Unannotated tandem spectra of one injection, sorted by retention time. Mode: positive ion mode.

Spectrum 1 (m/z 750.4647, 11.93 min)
strong (>30%): 709.379 710.383 711.378
medium (5-30%): 158.963 226.950 302.224 387.198 694.348 712.381 713.387 746.841 747.850 748.852
weak (<5%): 187.994 227.956 377.088 631.428 687.433 693.340 710.128 710.230 748.902

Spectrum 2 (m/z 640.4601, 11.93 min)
strong (>30%): 122.099 200.953 224.162 226.953 228.957 229.933 232.087 266.961 284.262 329.316 447.887 461.254 504.934 571.311 573.348 576.387 585.302 611.522 636.669 637.282 638.397 638.503

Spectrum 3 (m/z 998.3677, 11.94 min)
strong (>30%): 355.066 371.103 372.099 445.119
medium (5-30%): 223.063 224.064 226.950 266.997 281.050 282.051 299.061 326.955 341.862 356.061 359.025 373.103 429.086 430.080 446.126 498.900 702.857 966.238

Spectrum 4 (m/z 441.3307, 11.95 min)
strong (>30%): 226.948 245.090 245.261 265.962 315.174 324.891 325.314 337.137 371.163 378.741 434.762 437.237 438.240 438.466 438.505 439.242 439.476
medium (5-30%): 172.112 218.914 221.853 369.141 406.225

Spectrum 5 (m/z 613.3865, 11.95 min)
strong (>30%): 158.963 226.952 243.941 252.870 255.230 265.964 296.335 312.286 353.068 355.066 439.134 488.276 489.191 512.339 539.285 566.888 568.827 578.885 610.387 611.361 611.533 611.696

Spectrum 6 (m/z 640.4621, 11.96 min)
strong (>30%): 158.965 171.061 226.951 241.100 269.059 283.265 370.967 375.204 432.930 437.896 438.971 439.213 473.214 503.293 570.321 635.110 635.471 637.384 637.991 638.319 638.363 638.421

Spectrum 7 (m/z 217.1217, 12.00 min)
strong (>30%): 131.075 212.256 215.123
medium (5-30%): 176.092 215.084

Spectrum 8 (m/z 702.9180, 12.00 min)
strong (>30%): 158.962 226.951 430.912 566.886
medium (5-30%): 147.113 233.037 265.966 289.097 294.937 305.076 333.127 345.160 348.083 361.131 362.925 364.941 401.228 431.914 498.898 499.902 639.429 701.394

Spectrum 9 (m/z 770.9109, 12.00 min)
strong (>30%): 226.950 362.926 566.887 634.882
medium (5-30%): 109.086 158.967 165.016 227.954 265.966 294.939 321.204 430.915 432.927 435.136 469.933 498.901 529.886 567.896 598.228 635.882 638.444 702.856

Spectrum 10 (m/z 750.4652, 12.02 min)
strong (>30%): 709.380 710.383 711.380
medium (5-30%): 712.380

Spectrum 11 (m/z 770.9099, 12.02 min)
strong (>30%): 226.951 498.898 566.890
medium (5-30%): 94.063 129.990 158.962 200.111 227.952 265.964 294.937 342.735 362.926 430.914 435.127 495.868 499.897 525.315 567.886 634.888 635.878 719.883 741.797

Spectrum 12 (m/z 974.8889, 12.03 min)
strong (>30%): 226.950 362.923
medium (5-30%): 158.964 245.152 265.959 294.933 352.892 400.251 430.914 431.918 433.999 533.777 605.897 641.247 652.766 702.861 741.864 770.851 815.559 838.838 903.552 906.812

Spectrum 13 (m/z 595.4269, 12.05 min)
strong (>30%): 226.949 525.287 526.288
medium (5-30%): 226.264 253.965 286.328 294.944 323.059 371.153 390.084 430.898 455.315 456.186 456.828 483.515 488.864 492.546 547.254 551.585 553.155 592.835 593.516

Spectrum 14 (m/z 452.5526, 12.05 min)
strong (>30%): 175.071 197.127 216.919 273.088 275.160 347.158 365.117 383.062 389.181 393.227 450.196 450.285

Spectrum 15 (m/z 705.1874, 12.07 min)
strong (>30%): 158.964 226.950 289.097 345.160 430.913 566.892
medium (5-30%): 249.008 259.968 265.958 294.942 346.157 361.132 362.924 401.228 431.917 498.900 567.890 611.236 639.405 641.049 701.408 702.396

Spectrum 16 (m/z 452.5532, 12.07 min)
strong (>30%): 129.990 149.015 162.053 167.177 320.012 343.966 385.245 450.281 450.408

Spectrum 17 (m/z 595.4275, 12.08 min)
strong (>30%): 129.988 158.960 184.887 218.108 226.953 254.273 268.302 271.899 331.175 362.920 371.211 387.358 480.244 484.768 507.315 525.288 526.291 527.293 548.509 555.545 562.857 593.475

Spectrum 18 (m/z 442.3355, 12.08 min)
strong (>30%): 66.009 123.101 129.988 207.955 226.947 227.952 273.065 285.975 304.977 309.983 314.342 315.144 372.166 375.201 397.298 399.237 439.279 439.420 439.510 440.238 440.310 440.499

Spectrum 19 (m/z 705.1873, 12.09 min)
strong (>30%): 158.964 226.951 362.928 430.911
medium (5-30%): 147.114 227.957 228.955 289.097 291.001 345.161 346.163 361.140 401.222 402.222 417.188 431.919 498.898 539.266 566.893 567.902 701.394 702.605

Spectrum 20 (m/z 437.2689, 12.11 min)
strong (>30%): 115.072 129.988 165.013 213.127 229.883 256.267 265.980 270.978 272.008 287.141 303.145 303.720 347.159 415.246 434.283 435.184 435.228 435.278 435.738

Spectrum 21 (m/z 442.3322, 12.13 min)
strong (>30%): 155.073 200.100 226.965 257.096 286.326 307.160 311.928 315.155 317.105 358.186 375.190 399.233 400.984 402.208 437.230 439.241 439.320 440.233 440.507

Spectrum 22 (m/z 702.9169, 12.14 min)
strong (>30%): 158.962 226.951 345.159 362.924 430.914 498.898 566.885
medium (5-30%): 147.117 289.101 294.934 359.864 361.138 401.220 402.223 431.921 432.929 567.891 634.891 663.454 700.216 700.533 701.403

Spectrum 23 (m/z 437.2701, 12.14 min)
strong (>30%): 171.002 184.888 197.198 219.964 284.850 286.316 302.986 317.208 320.863 325.167 333.385 370.860 374.259 375.266 419.233 434.215 434.286

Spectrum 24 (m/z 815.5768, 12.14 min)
strong (>30%): 150.127 152.146 158.964 226.950 242.925 256.914 265.959 311.928 362.922 366.908 379.919 430.915 474.967 813.490
medium (5-30%): 239.965 257.141 459.053 504.931 515.922 540.890 608.938 812.579

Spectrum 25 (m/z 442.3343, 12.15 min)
strong (>30%): 133.087 183.100 226.945 242.918 263.898 284.189 296.324 369.256 392.676 396.432 399.237 401.283 421.285 439.101 439.282 439.342 440.244 440.498

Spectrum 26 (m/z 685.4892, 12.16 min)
strong (>30%): 429.087 683.432
medium (5-30%): 147.066 207.034 221.087 226.951 281.052 294.936 311.296 341.017 355.070 357.070 359.030 360.032 362.924 400.982 430.089 432.086 496.271 498.889 566.890 682.513

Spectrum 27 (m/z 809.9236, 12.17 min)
strong (>30%): 150.127
medium (5-30%): 151.128 226.951 265.960 279.136 351.119 362.925 430.920 438.884 469.922 566.884 605.896 745.456 807.505
weak (<5%): 107.075 297.000 323.258 389.862 435.012 515.895 537.906 540.880

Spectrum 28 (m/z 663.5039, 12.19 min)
strong (>30%): 383.139 439.202 495.264 496.266
medium (5-30%): 132.988 158.963 226.948 251.050 268.965 328.094 429.159 437.251 440.205 441.217 463.244 497.268 551.329 595.405 607.396 608.389 634.889 660.548

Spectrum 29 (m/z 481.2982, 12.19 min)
strong (>30%): 107.965 158.960 195.099 197.016 197.153 199.094 226.950 245.059 287.148 313.103 337.152 375.210 433.336 437.218 441.301 442.296 443.296 470.243 479.228 479.295

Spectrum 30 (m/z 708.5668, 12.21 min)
strong (>30%): 495.266 663.454 664.456
medium (5-30%): 439.202 496.267 551.328 552.330 607.390 608.391 665.461
weak (<5%): 440.204

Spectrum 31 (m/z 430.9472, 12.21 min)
strong (>30%): 226.951
medium (5-30%): 120.008 158.965 184.886 227.951 294.941 367.095 387.140 413.217 429.169 429.320
weak (<5%): 90.973 129.990 227.082 228.960 273.138 303.072 351.056 362.185 372.232 428.256

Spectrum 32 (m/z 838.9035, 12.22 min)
strong (>30%): 173.078 226.950
medium (5-30%): 158.963 174.081 174.126 175.122 176.143 196.101 207.041 265.964 270.979 294.939 362.926 430.912 566.888 567.881 685.432 686.435 702.860 703.865 771.482 771.851

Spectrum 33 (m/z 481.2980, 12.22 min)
strong (>30%): 111.036 184.210 209.039 210.116 280.884 282.317 283.170 343.097 346.948 355.232 395.128 399.328 410.201 441.299 442.308 461.037 465.298 477.037 479.246 479.400 479.770

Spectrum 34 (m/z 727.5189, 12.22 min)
strong (>30%): 685.436 686.439
medium (5-30%): 687.442

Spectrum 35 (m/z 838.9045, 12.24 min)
strong (>30%): 173.078 226.950 702.868
medium (5-30%): 90.976 158.961 174.082 177.091 182.121 294.933 309.032 362.927 430.908 498.900 504.502 566.883 567.893 567.935 634.874 686.436 703.858 771.486 835.549

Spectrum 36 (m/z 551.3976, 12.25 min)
strong (>30%): 254.287 331.179 464.260 481.267 483.263 508.236 525.854 540.330 548.595 549.585
medium (5-30%): 111.042 158.965 170.100 202.109 265.964 284.290 292.861 425.198 453.781 487.343 548.408 549.196

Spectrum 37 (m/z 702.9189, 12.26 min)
strong (>30%): 158.965 226.950 362.927 430.914 495.265 663.453 701.397
medium (5-30%): 129.988 227.037 227.953 289.093 327.039 345.164 401.222 431.922 439.207 469.930 498.900 551.327 566.893 569.302 686.451

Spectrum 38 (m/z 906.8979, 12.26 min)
strong (>30%): 158.963 226.951 245.100 362.923 770.848
medium (5-30%): 227.953 241.175 243.078 243.945 265.963 430.909 494.577 498.903 566.884 634.868 687.440 702.861 703.851 772.861 838.847 903.564 904.567

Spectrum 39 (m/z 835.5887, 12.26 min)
strong (>30%): 173.079 226.951 566.885
medium (5-30%): 158.961 174.081 176.144 199.128 226.980 227.959 242.933 318.666 352.899 359.045 362.928 430.907 498.898 634.873 635.130 685.448 702.867 770.852 772.482

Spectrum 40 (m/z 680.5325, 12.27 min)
strong (>30%): 495.264 551.329 663.455 664.457
medium (5-30%): 129.988 149.021 254.950 384.153 439.204 440.205 441.292 447.920 496.271 498.895 552.320 607.399 608.389 614.352 665.475 677.361 677.414 678.694

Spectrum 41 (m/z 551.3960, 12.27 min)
strong (>30%): 108.078 171.064 190.903 200.954 226.265 239.090 243.939 250.884 254.283 265.962 282.956 328.231 382.304 405.231 426.220 464.526 481.264 503.251 504.309 508.563 549.355 549.580

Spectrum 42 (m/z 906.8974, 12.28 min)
strong (>30%): 226.950
medium (5-30%): 158.963 243.936 245.099 245.129 247.103 265.959 294.934 295.979 362.926 430.912 460.926 469.922 498.903 568.287 634.879 702.863 770.853 839.484 903.564 904.048 904.556

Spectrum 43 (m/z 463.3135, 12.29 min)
strong (>30%): 116.054 158.965 186.095 213.976 226.949 228.960 293.144 389.222 393.210 394.217 407.200 416.264 461.258 461.302 461.362
medium (5-30%): 257.949 286.229 326.874 397.180 401.100 415.250 416.202

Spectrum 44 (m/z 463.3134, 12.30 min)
strong (>30%): 158.964 226.950 461.292
medium (5-30%): 85.930 114.095 217.105 221.137 228.268 257.073 261.148 325.049 333.708 350.348 362.923 393.211 394.207 397.148 419.351 435.074 460.307 461.160 461.239

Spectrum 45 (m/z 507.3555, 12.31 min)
strong (>30%): 226.953 255.283 271.152 278.283 283.324 289.253 300.974 301.906 361.119 363.175 418.244 433.249 437.231 438.241 441.293 442.300 477.242 504.260 504.310 504.512 504.797 505.522

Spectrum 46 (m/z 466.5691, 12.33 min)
strong (>30%): 226.949 265.960 463.283 463.773 464.286
medium (5-30%): 129.985 158.967 170.087 270.321 294.941 315.096 362.917 395.200 398.196 402.249 421.183 421.253 422.323 425.269 427.273 464.351 464.535

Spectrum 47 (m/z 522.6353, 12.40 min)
strong (>30%): 182.895 184.887 224.249 226.252 232.909 240.263 252.870 254.280 268.294 270.309 271.320 330.854 391.037 440.152 455.306 459.283 478.311 519.313 519.371 519.560 520.559 520.969

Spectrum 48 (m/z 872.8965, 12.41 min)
strong (>30%): 226.953 362.929
medium (5-30%): 158.969 232.897 265.965 284.907 300.994 401.932 430.909 454.548 469.921 498.900 540.908 556.851 566.890 567.888 570.846 634.877 635.887 741.885 804.855 837.290

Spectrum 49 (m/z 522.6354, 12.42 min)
strong (>30%): 298.346 320.863 330.845 441.299 455.313 480.514 485.299 504.310 519.557 520.333 520.570
medium (5-30%): 107.965 108.083 123.099 252.877 254.284 257.272 259.107 362.915 445.470 492.552 518.865

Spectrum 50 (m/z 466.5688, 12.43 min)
strong (>30%): 129.988 226.955 265.961 463.286 463.774 464.268 464.303 464.497 464.774
medium (5-30%): 171.004 200.098 214.253 215.095 265.293 334.109 362.190 362.929 380.149 399.265 428.916 463.433 464.527

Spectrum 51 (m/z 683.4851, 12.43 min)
strong (>30%): 158.963 186.082 226.952 231.094 257.071 331.173 333.963 415.887 419.238 430.908 437.235 439.194 498.898 566.898 605.894 613.336 613.393 636.496 663.452 680.437 680.655 681.411

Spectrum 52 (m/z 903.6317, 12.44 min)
strong (>30%): 226.951 362.926 498.898
medium (5-30%): 158.964 200.954 227.963 255.938 270.986 291.889 345.912 377.917 430.911 566.886 634.874 635.886 652.966 702.856 770.855 771.852 773.870 805.749 899.612

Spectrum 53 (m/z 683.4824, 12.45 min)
strong (>30%): 122.104 158.962 173.079 188.993 195.064 218.924 226.950 239.963 246.108 304.982 362.923 366.910 401.070 430.904 498.908 525.529 597.039 599.224 602.321 613.332 620.897 636.815

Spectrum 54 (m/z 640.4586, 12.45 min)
strong (>30%): 165.011 199.095 226.950 265.969 367.070 375.197 446.902 558.889 569.315 571.322 637.343 638.679
medium (5-30%): 111.038 129.986 163.998 257.069 266.976 371.166 435.001 472.894 502.513 596.501

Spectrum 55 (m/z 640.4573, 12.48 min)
strong (>30%): 148.931 158.962 199.103 214.108 226.950 228.955 230.923 232.974 265.965 362.922 364.933 404.908 418.245 434.105 469.223 496.260 497.298 507.440 570.326 571.309 636.653 638.452

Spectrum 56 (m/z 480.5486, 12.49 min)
strong (>30%): 127.147 137.028 181.086 191.187 226.948 228.231 256.264 265.962 303.129 343.087 369.800 401.935 421.773 433.984 441.298 442.297 444.795 447.898 464.258 477.303 478.237 478.277

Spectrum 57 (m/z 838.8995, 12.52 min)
strong (>30%): 226.968 430.943 566.927 702.914
medium (5-30%): 158.976 265.980 294.956 335.303 362.955 431.946 437.223 498.948 567.930 568.943 583.293 634.923 640.939 703.918 703.969 716.654 770.911 771.539

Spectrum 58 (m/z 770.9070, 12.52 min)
strong (>30%): 158.975 226.968 362.953 430.943
medium (5-30%): 431.959 498.936 566.929 634.918 702.476 702.909
weak (<5%): 294.962 325.084 331.191

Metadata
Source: Cyanobacteria
Mass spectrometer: maXis
Preparation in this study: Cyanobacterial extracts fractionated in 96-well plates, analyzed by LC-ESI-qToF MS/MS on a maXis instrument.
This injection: method: LC-ESI-qToF MS/MS, maXis
Data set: Cyanobacteria
MassIVE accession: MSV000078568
